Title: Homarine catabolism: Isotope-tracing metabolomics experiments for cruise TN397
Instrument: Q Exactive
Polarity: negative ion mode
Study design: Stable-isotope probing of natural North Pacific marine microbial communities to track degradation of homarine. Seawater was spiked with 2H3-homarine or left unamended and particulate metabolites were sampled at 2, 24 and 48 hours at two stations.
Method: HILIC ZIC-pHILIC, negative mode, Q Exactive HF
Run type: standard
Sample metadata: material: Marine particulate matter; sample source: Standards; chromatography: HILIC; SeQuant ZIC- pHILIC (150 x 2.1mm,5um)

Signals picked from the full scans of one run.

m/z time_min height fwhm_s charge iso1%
238.128 4.92 6.2e4 21 - -
157.011 4.92 6.0e4 26 - -
115.075 4.94 2.6e5 70 - -
117.928 4.94 5.0e4 10 - -
123.952 4.94 3.9e4 8 - -
112.985 4.95 7.3e4 34 - -
110.071 4.95 5.5e4 18 - -
80.916 5.00 5.7e4 25 - -
267.093 5.01 6.3e4 18 - -
126.030 5.03 5.8e4 40 - -
96.019 5.03 5.5e4 30 - -
115.006 5.03 5.0e4 15 - -
135.043 5.06 1.3e5 23 - -
61.036 5.06 1.2e5 18 - -
329.086 5.06 1.0e5 27 - -
80.024 5.06 8.7e4 21 - -
176.082 5.06 8.2e4 46 - -
124.059 5.06 5.6e4 24 - -
237.089 5.06 5.0e4 18 - -
122.054 5.06 5.0e4 13 - -
82.960 5.06 4.6e4 7 - -
114.055 5.06 4.0e4 18 - -
125.035 5.08 2.1e5 63 - -
98.035 5.08 1.5e5 24 - -
94.040 5.08 1.4e5 16 - -
109.051 5.08 1.3e5 24 - -
152.046 5.08 1.2e5 24 - -
127.050 5.08 1.1e5 56 - -
191.093 5.08 1.1e5 13 - -
179.057 5.08 8.4e4 10 - -
108.045 5.08 6.6e4 25 - -
61.010 5.08 5.8e4 7 - -
151.050 5.08 5.7e4 63 - -
178.073 5.08 4.7e4 25 - -
83.032 5.08 4.3e4 8 - -
96.959 5.09 6.5e4 37 - -
200.057 5.09 6.5e4 12 - -
137.054 5.09 5.4e4 36 - -
61.043 5.09 5.1e4 8 - -
93.008 5.11 3.4e5 24 - -
115.029 5.11 1.0e5 5 - -
146.046 5.11 9.5e4 20 - -
150.030 5.11 8.0e4 33 - -
147.030 5.11 7.9e4 20 - -
103.029 5.11 5.7e4 45 - -
221.155 5.11 5.0e4 17 - -
90.009 5.12 4.1e5 49 - -
108.019 5.12 3.0e5 14 - -
146.072 5.12 2.7e5 41 - -
89.013 5.12 2.2e5 28 - -
117.020 5.12 1.5e5 9 - -
85.040 5.12 9.6e4 13 - -
164.046 5.12 8.7e4 20 - -
230.105 5.12 7.9e4 15 - -
93.019 5.12 7.3e4 7 - -
85.003 5.12 6.6e4 10 - -
115.014 5.12 6.3e4 7 - -
119.043 5.12 4.7e4 7 - -
187.081 5.12 4.3e4 10 - -
77.969 5.12 4.2e4 7 - -
157.051 5.14 4.5e5 22 1 11
171.067 5.14 4.1e5 29 1 15
266.090 5.14 3.9e5 28 - -
138.066 5.14 3.7e5 31 - -
177.078 5.14 3.1e5 30 - -
144.056 5.14 2.8e5 60 - -
69.008 5.14 2.6e5 43 - -
162.078 5.14 2.4e5 45 - -
84.019 5.14 2.3e5 20 - -
160.051 5.14 1.7e5 28 - -
160.062 5.14 1.5e5 32 - -
146.035 5.14 1.5e5 45 - -
213.089 5.14 1.2e5 29 - -
61.027 5.14 1.1e5 43 - -
210.078 5.14 1.0e5 21 - -
166.062 5.14 1.0e5 15 - -
199.073 5.14 8.1e4 54 - -
143.035 5.14 7.5e4 51 - -
224.094 5.14 7.4e4 8 - -
141.066 5.14 6.5e4 10 - -
139.062 5.14 6.3e4 18 - -
218.105 5.14 6.3e4 39 - -
288.072 5.14 6.2e4 14 - -
223.074 5.14 4.7e4 4 - -
161.083 5.15 1.8e5 80 - -
239.140 5.15 8.6e4 19 - -
164.057 5.15 7.7e4 25 - -
201.089 5.15 7.2e4 25 - -
243.100 5.15 6.3e4 16 - -
158.035 5.15 4.7e4 19 - -
147.056 5.15 4.7e4 20 - -
533.187 5.15 4.6e4 14 - -
252.101 5.15 4.3e4 8 - -
111.067 5.15 3.9e4 8 - -
149.082 5.17 8.1e4 15 - -
128.034 5.17 7.7e4 28 - -
189.089 5.17 6.5e4 11 - -
176.094 5.17 5.5e4 27 - -
170.047 5.17 5.4e4 25 - -
205.073 5.17 5.3e4 13 - -
